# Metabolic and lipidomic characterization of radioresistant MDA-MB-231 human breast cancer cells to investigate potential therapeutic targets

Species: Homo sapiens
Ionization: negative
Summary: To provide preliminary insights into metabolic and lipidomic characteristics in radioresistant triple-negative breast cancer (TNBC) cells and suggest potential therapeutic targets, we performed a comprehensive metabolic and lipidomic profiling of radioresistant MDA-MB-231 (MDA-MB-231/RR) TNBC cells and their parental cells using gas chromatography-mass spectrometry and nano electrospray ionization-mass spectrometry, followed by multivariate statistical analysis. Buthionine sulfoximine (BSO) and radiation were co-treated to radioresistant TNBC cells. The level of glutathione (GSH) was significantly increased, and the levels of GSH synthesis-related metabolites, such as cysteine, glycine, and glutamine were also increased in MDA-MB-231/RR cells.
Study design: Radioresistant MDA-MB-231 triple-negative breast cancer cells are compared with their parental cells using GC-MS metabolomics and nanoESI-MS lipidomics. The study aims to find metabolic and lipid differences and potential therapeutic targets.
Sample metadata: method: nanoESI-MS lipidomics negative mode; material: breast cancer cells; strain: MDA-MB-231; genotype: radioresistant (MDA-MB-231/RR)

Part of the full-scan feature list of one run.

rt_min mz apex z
0.32 633.1 4.1e3 -
0.32 836.5 3.7e3 1
0.32 766.6 3.5e3 -
0.32 1041.8 3.2e3 1
0.32 764.8 2.7e3 -
0.32 607.0 6.6e3 -
0.32 577.8 4.9e3 -
0.32 592.2 4.9e3 -
0.32 556.5 4.5e3 -
0.32 567.7 3.6e3 -
0.32 746.2 2.7e3 -
0.33 590.1 5.5e3 -
0.33 557.3 4.4e3 -
0.33 576.0 4.0e3 -
0.33 831.4 3.9e3 -
0.33 586.4 6.5e3 -
0.33 596.3 6.3e3 1
0.33 834.0 3.6e3 -
0.33 1063.8 3.6e3 -
0.33 775.8 3.5e3 -
0.33 1088.3 3.1e3 1
0.33 1039.6 2.7e3 -
0.33 809.1 5.7e3 -
0.33 567.3 5.2e3 -
0.33 819.5 4.9e3 1
0.33 594.9 3.8e3 -
0.33 721.6 3.4e3 -
0.33 612.7 4.3e3 -
0.33 1041.6 3.2e3 -
0.33 844.5 3.1e3 -
0.34 641.5 2.7e3 1
0.34 560.7 5.3e3 -
0.34 774.5 4.3e3 -
0.34 576.3 4.1e3 -
0.34 579.1 3.8e3 -
0.34 805.9 3.7e3 -
0.34 630.2 3.6e3 -
0.34 1065.0 3.6e3 -
0.34 589.8 3.4e3 -
0.34 567.6 3.3e3 -
0.34 580.7 3.2e3 -
0.34 861.5 3.2e3 1
0.34 772.6 2.8e3 -
0.34 759.3 4.9e3 -
0.34 775.6 4.9e3 -
0.34 1087.8 3.4e3 -
0.34 579.3 3.2e3 -
0.34 540.4 3.1e3 -
0.34 746.5 2.8e3 -
0.34 628.1 2.8e3 -
0.34 599.8 2.8e3 -
0.34 1085.8 2.7e3 -
0.34 609.6 4.8e3 -
0.34 614.0 4.5e3 -
0.34 560.0 4.5e3 -
0.34 1066.6 4.2e3 -
0.34 596.9 3.0e3 -
0.34 1030.7 2.9e3 -
0.34 616.4 5.3e3 1
0.34 613.7 4.4e3 -
0.34 511.1 4.1e3 -
0.35 565.8 6.0e3 -
0.35 642.2 3.4e3 -
0.35 636.1 2.7e3 -
0.35 790.5 5.3e3 -
0.35 758.5 4.7e3 -
0.35 863.7 4.7e3 -
0.35 1086.6 3.1e3 -
0.35 568.3 5.4e3 -
0.35 588.1 5.0e3 -
0.35 1039.6 3.3e3 -
0.35 750.8 3.0e3 -
0.35 757.5 2.7e3 -
0.35 820.5 2.7e3 -
0.35 619.2 2.7e3 -
0.35 581.1 4.0e3 -
0.35 1064.3 4.0e3 -
0.35 719.6 3.9e3 -
0.35 632.1 3.9e3 -
0.35 804.4 3.0e3 -
0.35 509.9 2.7e3 -
0.35 805.5 4.5e3 -
0.35 1067.6 3.5e3 -
0.35 598.0 3.4e3 -
0.35 600.4 3.1e3 -
0.35 773.6 2.9e3 -
0.35 624.0 2.9e3 -
0.35 576.5 2.6e3 -
0.36 615.9 6.2e3 1
0.36 590.2 4.9e3 -
0.36 792.5 4.2e3 -
0.36 834.1 4.0e3 -
0.36 750.5 3.9e3 -
0.36 631.1 3.9e3 -
0.36 622.1 3.2e3 -
0.36 1038.4 3.0e3 -
0.36 791.4 2.9e3 -
0.36 785.0 5.3e3 -
0.36 835.6 4.5e3 -
0.36 557.8 3.6e3 -
0.36 592.5 3.4e3 -
0.36 618.2 3.3e3 -
0.36 721.6 3.0e3 -
0.36 1088.5 2.9e3 -
0.36 507.1 2.8e3 -
0.36 608.2 6.9e3 -
0.36 758.1 4.7e3 1
0.36 888.7 4.3e3 1
0.36 766.7 3.3e3 -
0.36 1086.3 3.1e3 -
0.36 1063.8 3.1e3 -
0.36 719.7 3.1e3 1
0.36 748.5 5.5e3 1
0.36 557.0 4.9e3 -
0.36 550.1 4.5e3 -
0.36 776.6 3.4e3 -
0.36 642.2 3.4e3 -
0.36 533.0 3.0e3 -
0.37 538.6 5.5e3 -
0.37 600.0 3.8e3 -
0.37 764.8 3.3e3 -
0.37 806.6 4.3e3 -
0.37 722.6 3.1e3 -
0.37 569.2 2.9e3 -
0.37 634.4 2.8e3 -
0.37 806.7 4.9e3 -
0.37 551.2 4.0e3 -
0.37 721.6 3.8e3 -
0.37 618.1 3.5e3 -
0.37 1062.4 3.5e3 -
0.37 1062.9 3.3e3 -
0.37 718.6 5.6e3 -
0.37 1066.5 4.0e3 -
0.37 1069.2 3.4e3 1
0.37 640.4 2.8e3 -
0.37 864.7 2.7e3 -
0.37 557.0 5.3e3 -
0.37 758.3 4.9e3 -
0.37 508.7 4.3e3 -
0.37 766.5 3.5e3 -
0.37 597.9 3.5e3 -
0.37 635.0 2.8e3 -
0.37 1041.4 2.7e3 -
0.38 761.3 5.9e3 -
0.38 1013.4 3.1e3 -
0.38 745.5 3.1e3 -
0.38 1065.2 3.1e3 -
0.38 746.6 3.1e3 -
0.38 552.2 4.5e3 -
0.38 591.1 3.4e3 -
0.38 567.7 3.2e3 -
0.38 626.0 3.0e3 -
0.38 648.1 2.7e3 -
0.38 718.6 6.6e3 -
0.38 810.5 4.4e3 -
0.38 534.2 3.8e3 -
0.38 616.7 3.5e3 -
0.38 539.1 5.7e3 -
0.38 863.7 4.9e3 -
0.38 533.3 3.1e3 -
0.38 751.6 2.8e3 -
0.38 593.2 2.8e3 -
0.38 836.1 2.8e3 -
0.38 1086.0 2.7e3 -
0.38 616.3 6.5e3 -
0.38 818.6 5.6e3 -
0.38 561.7 5.1e3 -
0.38 1068.5 4.4e3 -
0.38 744.6 3.2e3 -
0.38 790.9 2.7e3 -
0.39 596.5 5.0e3 -
0.39 511.1 4.3e3 -
0.39 883.6 4.3e3 -
0.39 805.7 3.4e3 -
0.39 540.2 3.4e3 -
0.39 640.2 3.0e3 -
0.39 637.1 2.7e3 -
0.39 611.3 6.6e3 -
0.39 592.2 5.5e3 -
0.39 1039.3 3.1e3 -
0.39 578.1 5.2e3 -
0.39 639.9 3.6e3 -
0.39 578.5 3.5e3 -
0.39 830.7 3.2e3 -
0.39 549.3 3.1e3 -
0.39 1042.6 2.9e3 1
0.39 1053.0 2.8e3 -
0.39 791.6 2.7e3 -
0.39 759.6 6.7e3 -
0.39 596.2 5.7e3 -
0.39 633.1 4.1e3 -
0.39 1060.7 2.8e3 -
0.39 613.1 5.1e3 -
0.39 607.8 5.0e3 -
0.39 776.8 3.0e3 -
0.40 511.4 3.3e3 -
0.40 1086.8 3.1e3 -
0.40 785.0 5.3e3 -
0.40 833.8 3.5e3 -
0.40 804.8 3.3e3 -
0.40 1070.1 3.0e3 1
0.40 758.0 4.9e3 -
0.40 774.4 4.6e3 -
0.40 600.0 3.9e3 -
0.40 550.5 3.5e3 -
0.40 634.4 3.2e3 -
0.40 628.3 2.9e3 -
0.40 595.0 5.2e3 -
0.40 589.9 4.0e3 -
0.40 576.3 3.9e3 -
0.40 722.6 3.7e3 -
0.40 614.8 3.3e3 -
0.40 836.5 3.2e3 -
0.40 888.8 3.1e3 -
0.40 550.7 3.0e3 -
0.41 539.2 5.9e3 -
0.41 568.2 5.9e3 1
0.41 601.0 3.2e3 -
0.41 721.7 2.7e3 -
0.41 560.7 5.7e3 -
0.41 565.7 5.3e3 -
0.41 566.9 4.9e3 -
0.41 746.5 3.5e3 -
0.41 1014.5 3.1e3 -
0.41 864.5 3.1e3 -
0.41 604.9 2.8e3 -
0.41 806.5 5.0e3 -
0.41 783.9 4.3e3 -
0.41 632.2 4.2e3 -
0.41 511.1 4.2e3 -
0.41 569.2 2.9e3 -
0.41 1064.8 4.5e3 1
0.41 1068.1 3.6e3 -
0.41 831.3 3.3e3 -
0.41 591.1 2.9e3 -
0.41 887.6 6.6e3 -
0.41 806.9 6.0e3 -
0.41 556.8 5.4e3 -
0.41 789.9 5.0e3 -
0.41 580.6 4.9e3 -
0.41 810.1 4.5e3 -
0.41 775.6 4.1e3 -
0.41 805.1 3.8e3 -
0.41 764.5 3.4e3 -
0.41 605.0 3.3e3 -
0.41 1068.1 2.8e3 -
0.42 592.3 4.6e3 -
0.42 578.5 4.5e3 -
0.42 836.5 4.2e3 -
0.42 632.7 3.9e3 -
0.42 1040.6 3.7e3 -
0.42 581.1 3.6e3 -
0.42 722.6 3.4e3 -
0.42 744.6 2.9e3 -
0.42 719.6 4.6e3 -
0.42 576.1 4.5e3 -
0.42 575.8 4.1e3 1
0.42 605.8 3.4e3 -
0.42 1088.0 3.4e3 -
0.42 640.1 3.3e3 -
0.42 634.9 3.1e3 -
0.42 1012.6 2.9e3 -
0.42 627.3 2.9e3 -
0.42 535.6 6.7e3 -
0.42 761.3 6.5e3 -
0.42 784.3 5.5e3 -
0.42 538.1 4.7e3 -
0.42 567.4 3.7e3 -
0.42 551.1 3.6e3 -
0.42 630.7 3.5e3 -
0.42 618.0 3.3e3 -
0.42 1060.5 3.3e3 -
0.42 606.4 5.5e3 -
0.42 835.6 4.7e3 -
0.42 597.5 3.5e3 -
0.42 838.5 3.3e3 -
0.42 641.9 2.8e3 -
0.42 537.9 3.9e3 -
0.42 552.1 3.4e3 -
0.42 532.9 3.2e3 -
0.42 818.0 3.1e3 -
0.43 600.2 4.6e3 1
0.43 834.1 4.2e3 1
0.43 833.6 4.1e3 -
0.43 766.6 3.5e3 -
0.43 593.3 3.5e3 -
0.43 617.4 2.8e3 -
0.43 862.5 2.8e3 -
0.43 536.3 6.6e3 -
0.43 718.6 6.2e3 -
0.43 610.7 6.1e3 -
0.43 831.5 4.1e3 -
0.43 883.6 3.6e3 -
0.43 812.4 3.4e3 -
0.43 557.6 3.0e3 -
0.43 1063.3 2.9e3 -
0.43 510.6 2.6e3 -
0.43 818.4 5.5e3 -
0.43 761.7 4.6e3 -
0.43 615.3 4.5e3 -
0.43 566.7 4.1e3 -
0.43 630.9 3.9e3 -
0.43 640.0 3.4e3 -
0.43 642.1 3.0e3 -
0.43 1012.6 2.7e3 1
0.43 1060.2 2.9e3 -
0.43 548.1 2.7e3 -
0.44 595.3 6.5e3 -
0.44 587.9 5.8e3 -
0.44 758.6 4.7e3 -
0.44 597.3 3.5e3 -
0.44 589.8 3.2e3 -
0.44 642.3 2.7e3 -
0.44 785.1 6.3e3 -
0.44 784.2 4.9e3 -
0.44 750.6 4.6e3 -
0.44 579.0 3.9e3 -
0.44 509.4 3.7e3 -
0.44 746.7 3.5e3 -
0.44 804.5 3.1e3 -
0.44 577.4 2.9e3 -
0.44 764.5 2.9e3 1
0.44 863.7 4.3e3 -
0.44 643.1 3.0e3 -
0.44 558.6 6.5e3 -
0.44 1063.6 3.9e3 -
0.44 1066.2 3.7e3 -
0.44 834.0 3.6e3 -
0.44 588.8 3.3e3 -
0.44 626.2 3.2e3 -
0.44 834.8 3.2e3 -
0.44 1060.1 3.1e3 -
0.44 579.2 3.1e3 -
0.44 1045.4 3.0e3 -
0.44 1056.4 2.7e3 1
0.44 863.6 6.1e3 -
0.44 808.3 5.9e3 -
0.44 615.5 4.9e3 -
0.44 819.4 4.6e3 -
0.44 631.1 4.3e3 -
0.44 600.0 3.6e3 -
0.44 549.0 3.1e3 -
0.45 539.4 4.7e3 -
0.45 590.4 4.1e3 -
0.45 626.3 3.0e3 -
0.45 628.4 2.9e3 -
0.45 1089.6 2.8e3 -
0.45 1062.6 2.7e3 -
0.45 565.7 5.9e3 -
0.45 887.8 5.2e3 -
0.45 818.4 4.6e3 -
0.45 568.4 4.1e3 -
0.45 762.7 4.0e3 -
0.45 577.0 2.9e3 -
0.45 557.0 5.3e3 -
0.45 790.5 5.2e3 -
0.45 509.0 4.9e3 -
0.45 719.6 4.3e3 -
0.45 567.1 4.3e3 -
0.45 766.6 4.2e3 -
0.45 776.6 3.6e3 -
0.45 540.0 2.8e3 -
0.45 596.8 2.8e3 -
0.45 758.2 4.9e3 -
0.45 590.2 4.5e3 -
0.45 632.5 4.4e3 -
0.45 831.1 3.9e3 -
0.45 749.8 3.2e3 -
0.45 622.1 2.7e3 -
0.46 607.5 4.9e3 -
0.46 805.4 4.3e3 -
0.46 721.6 3.9e3 -
0.46 634.2 3.0e3 -
0.46 636.6 2.6e3 -
0.46 556.5 4.6e3 -
0.46 806.4 3.9e3 -
0.46 887.3 3.5e3 -
0.46 810.8 3.4e3 -
0.46 742.6 3.3e3 -
0.46 583.8 7.0e3 -
0.46 576.0 3.9e3 -
0.46 774.5 3.8e3 -
0.46 597.7 3.5e3 -
0.46 1029.7 2.7e3 -
0.46 612.2 6.3e3 -
0.46 593.2 4.1e3 -
0.46 634.2 3.4e3 -
0.46 591.1 3.2e3 -
0.46 1070.6 2.8e3 -
0.47 723.5 2.9e3 -
0.47 1094.6 2.7e3 -
0.47 883.7 3.1e3 -
0.47 1041.3 2.7e3 -
0.47 560.7 6.1e3 -
0.47 614.1 5.6e3 -
0.47 609.7 4.8e3 -
0.47 508.7 2.8e3 -
0.47 1059.2 2.7e3 -
0.47 761.6 5.2e3 -
0.47 719.6 3.8e3 -
